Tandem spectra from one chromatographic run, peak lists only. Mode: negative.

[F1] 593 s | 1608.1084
ms2 = [(281.249, 100), (327.234, 69), (283.243, 35), (255.233, 28), (303.233, 26), (788.525, 21), (140.011, 11), (766.536, 9), (478.293, 9), (711.345, 9), (229.195, 7), (182.776, 4), (196.038, 4)]

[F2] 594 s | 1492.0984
ms2 = [(281.249, 100), (327.234, 57), (328.236, 24), (282.252, 24), (283.244, 23), (789.531, 16), (788.530, 14), (140.011, 13), (196.038, 8), (478.294, 8), (284.246, 7), (229.196, 5), (1273.470, 4), (967.326, 4)]

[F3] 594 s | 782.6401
ms2 = [(78.958, 100), (168.043, 79), (722.618, 53), (283.266, 8), (60.935, 7), (152.995, 6), (701.257, 5), (60.938, 4)]

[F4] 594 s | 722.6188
ms2 = [(78.958, 100), (168.043, 73), (722.619, 40)]

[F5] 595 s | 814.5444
ms2 = [(307.264, 100), (277.219, 84), (305.250, 49), (327.234, 45), (329.250, 44), (269.250, 44), (78.958, 39), (283.246, 31), (140.012, 28), (281.251, 25), (60.935, 24), (59.013, 23), (196.038, 19), (279.235, 16), (301.711, 16), (60.938, 16), (701.475, 14), (652.040, 12), (520.749, 11), (102.882, 10)]

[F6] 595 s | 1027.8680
ms2 = [(699.602, 100), (703.102, 74), (489.862, 51), (183.879, 50), (123.016, 45), (98.037, 43), (305.236, 43), (214.994, 42), (201.041, 41)]

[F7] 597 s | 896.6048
ms2 = [(279.233, 100), (349.275, 33), (78.958, 5)]

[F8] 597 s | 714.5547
ms2 = [(59.013, 100), (89.023, 93), (101.023, 53), (71.013, 38), (113.023, 29), (119.034, 25), (301.708, 22), (534.489, 22), (708.390, 17), (179.056, 10), (60.943, 10), (60.940, 8), (279.235, 7), (225.223, 7), (321.692, 6), (314.124, 6), (537.174, 5), (582.533, 5)]

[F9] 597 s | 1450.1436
ms2 = [(687.546, 100), (168.043, 58), (301.215, 11), (302.220, 6)]

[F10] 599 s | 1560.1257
ms2 = [(279.233, 100), (255.233, 95), (742.542, 31), (281.249, 17), (253.218, 14), (710.060, 7), (168.043, 7)]

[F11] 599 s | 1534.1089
ms2 = [(255.233, 100), (253.218, 61), (279.233, 57), (716.529, 20), (742.539, 18), (281.246, 10), (702.017, 6), (168.043, 5), (269.247, 5)]

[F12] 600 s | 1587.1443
ms2 = [(279.233, 100), (255.233, 42), (281.249, 41), (280.236, 25), (282.253, 13), (768.557, 12), (712.037, 10), (256.235, 9), (742.548, 9), (769.562, 9), (168.043, 8), (743.548, 8)]

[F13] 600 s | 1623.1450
ms2 = [(279.234, 100), (255.233, 79), (269.249, 64), (327.234, 44), (280.234, 20), (283.240, 18), (270.250, 15), (742.545, 15), (805.563, 14), (256.234, 14), (712.135, 13), (804.559, 13), (743.544, 13), (328.235, 11), (711.992, 8), (168.042, 8), (494.325, 8), (281.246, 7), (224.070, 6), (253.217, 5), (127.000, 5), (185.037, 5)]

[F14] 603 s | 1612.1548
ms2 = [(279.233, 100), (281.249, 77), (768.558, 26), (255.232, 7)]

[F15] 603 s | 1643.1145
ms2 = [(885.553, 100), (283.265, 83), (241.012, 53), (303.234, 43), (152.995, 22), (223.001, 17), (581.312, 14), (419.257, 13), (710.338, 12), (259.242, 6), (1356.783, 5)]

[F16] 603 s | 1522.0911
ms2 = [(303.233, 100), (255.233, 58), (281.249, 49), (279.233, 17), (329.248, 13), (241.218, 13), (764.529, 11), (301.657, 11), (140.011, 9), (738.508, 8), (710.356, 7), (275.201, 7), (259.242, 7), (196.038, 7), (478.296, 6), (704.532, 6), (255.206, 5), (742.552, 4)]

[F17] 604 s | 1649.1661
ms2 = [(279.234, 100), (281.249, 71), (269.249, 47), (327.234, 29), (280.234, 22), (218.988, 22), (282.249, 16), (283.241, 15), (768.561, 13), (270.252, 13), (805.564, 12), (804.555, 12), (769.567, 11), (328.234, 8), (1041.457, 7), (168.044, 7), (295.262, 7), (927.793, 6), (193.849, 5), (216.303, 5), (438.498, 5), (532.411, 5)]

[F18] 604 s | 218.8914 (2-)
ms2 = [(174.990, 100), (198.999, 68), (178.993, 62), (198.981, 43), (60.936, 32), (60.939, 21), (123.160, 20), (179.010, 19), (145.575, 18), (130.491, 18), (79.595, 18), (50.614, 16)]

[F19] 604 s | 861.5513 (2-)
ms2 = [(281.249, 100), (213.014, 47), (301.656, 47), (60.936, 34), (241.013, 31), (60.938, 28), (701.845, 25), (701.730, 23), (365.802, 22), (564.567, 21), (146.966, 20)]

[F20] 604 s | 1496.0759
ms2 = [(303.233, 100), (255.233, 72), (275.202, 21), (738.507, 20), (283.265, 14), (259.240, 9), (140.011, 9), (452.278, 8), (709.876, 7), (301.716, 5)]

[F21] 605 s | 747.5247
ms2 = [(281.249, 100), (283.265, 48), (152.995, 41), (255.233, 40), (78.958, 26), (747.520, 5), (327.234, 5), (168.043, 5), (171.007, 4), (687.544, 4), (419.258, 4)]

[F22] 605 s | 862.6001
ms2 = [(301.708, 100), (710.416, 91), (213.015, 48), (60.942, 45), (60.945, 41), (710.547, 36), (642.088, 27), (247.930, 24)]

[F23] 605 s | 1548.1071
ms2 = [(281.249, 100), (303.233, 92), (255.233, 40), (329.249, 34), (279.233, 32), (764.528, 22), (241.217, 19), (710.528, 12), (301.650, 8), (478.294, 7), (259.243, 7), (140.011, 6), (304.237, 6), (196.038, 4), (790.543, 4)]

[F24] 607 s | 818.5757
ms2 = [(255.233, 100), (281.250, 51), (309.280, 36), (355.265, 36), (301.218, 29), (279.233, 29), (78.958, 19), (168.043, 12), (329.250, 12), (301.703, 10), (257.228, 9), (60.937, 8), (224.070, 8), (701.788, 6), (311.276, 5), (59.013, 4), (280.238, 4)]

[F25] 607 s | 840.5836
ms2 = [(303.233, 100), (269.249, 68), (329.247, 23), (333.280, 21), (60.936, 17), (327.236, 17), (331.266, 16), (60.939, 13), (701.581, 12), (753.515, 11), (78.958, 9), (383.258, 9), (805.094, 9), (102.919, 9), (235.824, 8), (73.011, 8), (314.674, 8), (280.120, 8)]

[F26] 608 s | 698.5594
ms2 = [(59.013, 100), (89.023, 96), (71.013, 47), (101.023, 45), (119.034, 37), (113.023, 27), (280.265, 24), (536.504, 24), (237.223, 17), (85.028, 11), (255.234, 11), (301.709, 8), (254.251, 7), (152.995, 7), (60.935, 6), (60.938, 6), (161.045, 5), (488.486, 5), (179.057, 4), (683.338, 4), (78.958, 4)]

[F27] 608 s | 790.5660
ms2 = [(281.249, 100), (329.249, 45), (241.218, 42), (255.233, 20), (253.218, 19), (269.251, 15), (140.011, 8), (78.958, 8), (60.939, 7), (701.343, 7), (267.234, 6), (285.259, 6), (327.234, 6), (196.038, 4), (60.936, 4)]

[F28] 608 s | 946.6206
ms2 = [(329.249, 100), (349.275, 78), (285.259, 25), (224.071, 10), (168.043, 9), (702.363, 9), (78.958, 9), (886.594, 7), (574.349, 7), (174.869, 6), (73.887, 5)]

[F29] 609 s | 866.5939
ms2 = [(269.249, 100), (329.249, 82), (60.936, 14), (301.706, 13), (60.932, 13), (702.124, 10), (308.276, 8), (119.082, 7)]

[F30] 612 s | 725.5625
ms2 = [(78.958, 100), (168.043, 80), (725.562, 39)]

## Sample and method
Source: Danio rerio
MS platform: Thermo Q Exactive HF-X Orbitrap
Study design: Lipidomics of skeletal muscle from zebrafish lacking Tango2, a gene mutated in human episodic rhabdomyolysis, compared with wild-type siblings. The study asks how Tango2 deficiency alters glycerolipid composition at the basal state.
Material: muscle
Method: reversed phase C18, positive/negative switching, lipidomics
Time: 4 weeks
Genotype: wild type
Sample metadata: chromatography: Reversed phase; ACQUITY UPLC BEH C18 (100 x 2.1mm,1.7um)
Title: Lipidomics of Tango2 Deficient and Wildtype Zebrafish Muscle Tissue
